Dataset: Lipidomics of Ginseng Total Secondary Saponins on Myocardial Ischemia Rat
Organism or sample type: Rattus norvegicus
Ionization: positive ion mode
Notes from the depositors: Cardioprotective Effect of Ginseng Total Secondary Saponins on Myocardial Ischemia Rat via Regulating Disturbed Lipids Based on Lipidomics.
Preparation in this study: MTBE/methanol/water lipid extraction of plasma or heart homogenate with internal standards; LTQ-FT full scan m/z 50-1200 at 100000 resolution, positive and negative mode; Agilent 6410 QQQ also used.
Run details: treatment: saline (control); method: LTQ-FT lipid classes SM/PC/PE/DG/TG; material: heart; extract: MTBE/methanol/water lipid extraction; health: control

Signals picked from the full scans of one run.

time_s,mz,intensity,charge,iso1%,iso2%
557,963.641,3.7e5,1,57,16
557,504.306,8.0e4,1,33,-
557,985.622,3.5e4,-,-,-
558,526.288,1.3e4,-,-,-
563,509.264,5.1e4,-,-,-
563,679.511,3.9e4,-,-,-
563,814.576,3.5e4,1,47,-
563,701.493,3.4e4,1,41,-
563,550.387,2.6e4,-,-,-
563,456.308,1.8e4,-,-,-
563,487.282,1.7e4,-,-,-
563,486.415,1.7e4,-,-,-
563,712.195,1.5e4,-,-,-
563,704.265,1.3e4,1,37,-
563,809.622,1.3e4,-,-,-
566,470.324,3.4e5,1,23,-
566,453.297,2.2e5,1,21,-
566,475.279,7.5e4,-,-,-
566,442.389,3.4e4,-,-,-
566,934.614,2.1e4,1,38,-
566,508.340,1.5e4,-,-,-
567,905.587,1.5e5,1,47,16
567,927.569,5.9e4,1,49,-
567,922.614,5.5e4,1,51,-
568,436.290,7.0e3,-,-,-
569,540.329,1.7e4,-,-,-
569,949.551,1.3e4,-,-,-
571,476.283,2.2e4,-,-,-
571,538.387,2.2e4,-,-,-
571,497.261,1.5e4,-,-,-
571,470.315,1.1e4,-,-,-
572,792.595,2.1e4,1,64,-
572,696.537,1.1e4,-,-,-
575,468.405,2.5e4,-,-,-
575,403.233,1.4e4,-,-,-
575,712.194,1.1e4,-,-,-
579,538.387,2.9e4,1,27,-
584,496.340,3.0e4,1,23,-
587,644.207,2.0e4,-,-,-
587,702.496,1.8e4,-,-,-
587,494.420,1.5e4,1,42,-
588,810.624,5.9e3,-,-,-
590,461.264,1.5e4,-,-,-
595,439.282,1.2e4,-,-,-
595,591.296,9.2e3,-,-,-
600,468.405,9.5e3,-,-,-
604,439.133,1.1e4,-,-,-
605,654.331,3.0e4,1,31,-
605,487.279,7.6e3,-,-,-
606,552.402,2.3e4,1,20,-
606,712.194,6.3e3,1,42,-
609,712.245,9.5e3,1,46,-
609,514.446,9.4e3,-,-,-
610,510.355,1.7e4,1,19,-
613,470.420,2.5e4,1,33,-
617,425.215,1.3e4,-,-,-
618,496.436,1.5e4,-,-,-
629,701.493,1.3e5,1,39,8
629,814.577,1.3e5,1,40,11
629,403.233,4.6e4,-,-,-
629,644.207,2.0e4,1,40,-
629,704.265,1.6e4,1,33,-
629,809.622,1.1e4,-,-,-
629,717.467,9.6e3,-,-,-
629,680.514,2.3e4,1,18,-
629,566.418,2.2e4,-,-,-
629,927.661,1.1e4,1,73,-
629,524.371,1.0e4,-,-,-
629,696.537,1.0e4,-,-,-
629,490.426,6.3e3,-,-,-
634,733.453,8.3e3,-,-,-
635,712.245,8.9e3,1,28,-
639,717.458,2.3e5,1,42,9
639,449.303,4.5e4,-,-,-
639,738.387,3.6e4,-,-,-
639,505.269,1.7e4,-,-,-
639,535.351,1.6e4,-,-,-
639,603.269,1.1e4,-,-,-
640,467.313,2.0e5,1,21,-
640,489.295,1.4e5,1,23,-
640,484.340,9.2e4,1,20,-
640,404.236,9.0e3,-,-,-
641,955.601,1.3e4,-,-,-
643,510.451,8.3e3,-,-,-
649,413.266,8.4e3,-,-,-
651,990.548,9.0e3,-,-,-
651,403.233,3.2e4,-,-,-
651,447.345,2.9e4,-,-,-
651,498.452,2.4e4,-,-,-
651,644.207,1.4e4,-,-,-
651,425.215,1.3e4,-,-,-
651,545.402,1.2e4,-,-,-
651,703.498,1.0e4,-,-,-
655,814.577,9.4e4,1,51,9
655,442.389,5.2e4,1,27,-
656,524.467,2.1e4,-,-,-
657,679.511,7.0e4,1,44,-
657,792.595,4.1e4,1,50,-
657,696.537,2.0e4,-,-,-
657,966.546,7.9e3,-,-,-
657,942.503,7.6e3,-,-,-
658,809.622,1.9e4,1,54,-
659,925.520,1.2e5,1,53,18
659,947.501,3.9e4,1,47,-
659,927.661,1.3e4,-,-,-
660,942.546,2.2e5,1,47,13
660,907.509,1.9e4,-,-,-
662,969.485,9.4e3,-,-,-
665,803.543,2.5e5,1,52,15
665,819.517,5.2e4,1,45,-
665,430.244,2.5e4,-,-,-
665,477.394,2.1e4,-,-,-
665,800.594,1.5e4,-,-,-
666,495.404,1.7e4,-,-,-
667,798.587,1.1e5,1,54,-
667,429.240,8.1e4,-,-,-
667,675.676,7.4e4,1,43,-
667,454.293,5.6e4,1,27,-
667,477.394,1.5e4,-,-,-
667,517.386,1.2e4,-,-,-
667,815.492,8.3e3,-,-,-
668,413.266,1.3e5,1,27,-
668,403.233,3.4e4,1,21,-
672,512.467,2.2e4,-,-,-
676,944.563,2.1e4,1,51,-
676,441.189,6.9e3,-,-,-
677,463.378,6.8e4,-,-,-
677,531.416,7.9e3,-,-,-
678,880.509,2.2e4,-,-,-
678,927.537,1.6e4,1,27,-
678,425.215,1.1e4,-,-,-
679,863.483,1.6e4,-,-,-
682,930.525,1.6e4,-,-,-
685,679.511,1.2e5,1,42,-
685,814.577,1.0e5,1,44,12
685,696.537,3.3e4,-,-,-
685,942.546,3.3e5,1,50,14
685,925.520,1.5e5,1,53,10
685,473.318,3.6e4,-,-,-
685,947.501,3.6e4,1,48,-
685,809.622,3.5e4,-,-,-
685,526.483,3.0e4,-,-,-
685,793.599,2.7e4,-,-,-
685,927.661,2.3e4,-,-,-
688,810.625,1.5e4,-,-,-
689,905.679,1.5e4,-,-,-
689,856.508,1.1e4,-,-,-
692,882.525,6.3e5,1,48,13
692,441.262,1.3e4,-,-,-
693,865.498,4.0e5,1,47,15
693,432.749,8.9e3,-,-,-
698,801.552,8.8e4,1,42,-
698,868.508,2.2e4,-,-,-
699,600.507,2.6e4,-,-,-
705,679.511,9.6e4,1,45,-
706,792.595,6.4e4,1,47,-
706,702.497,3.6e4,-,-,-
707,829.557,2.9e4,-,-,-
708,878.569,3.8e5,1,56,-
708,754.537,1.3e5,1,38,-
708,675.543,9.1e4,1,39,-
708,786.506,6.0e4,-,-,-
708,599.503,5.0e4,-,-,-
708,927.662,3.8e4,-,-,-
708,804.553,1.3e6,1,50,14
708,865.498,4.9e5,1,44,13
708,887.480,4.2e5,1,47,-
708,701.493,1.2e5,-,-,-
708,814.577,1.2e5,1,45,-
708,826.535,1.1e5,1,64,-
709,701.559,7.4e5,1,39,-
709,778.537,3.0e5,1,56,-
710,780.553,7.1e5,1,54,10
710,802.536,6.4e4,1,56,-
713,854.568,8.2e5,1,56,15
714,719.514,7.2e4,-,-,-
718,830.567,3.5e6,1,49,12
718,754.538,1.9e5,1,41,-
718,415.284,1.1e5,2,42,-
718,852.551,9.4e4,1,55,-
718,884.542,3.4e4,-,-,-
718,680.515,2.8e4,-,-,-
718,762.507,1.5e4,-,-,-
719,788.543,1.6e5,1,44,-
719,896.541,8.7e4,1,39,-
720,730.537,9.2e4,-,-,-
720,879.514,3.8e4,-,-,-
720,599.503,3.3e4,-,-,-
721,792.553,3.6e4,-,-,-
722,788.521,4.9e5,1,47,12
722,780.553,4.7e5,1,44,11
724,832.584,1.3e5,-,-,-
725,756.553,2.4e5,1,52,-
726,806.568,5.5e6,1,47,12
726,403.284,1.8e5,-,-,-
726,828.551,1.1e5,1,40,-
728,782.568,3.7e6,1,44,11
728,768.552,1.1e5,-,-,-
728,804.550,9.3e4,-,-,-
731,403.284,9.7e4,2,44,-
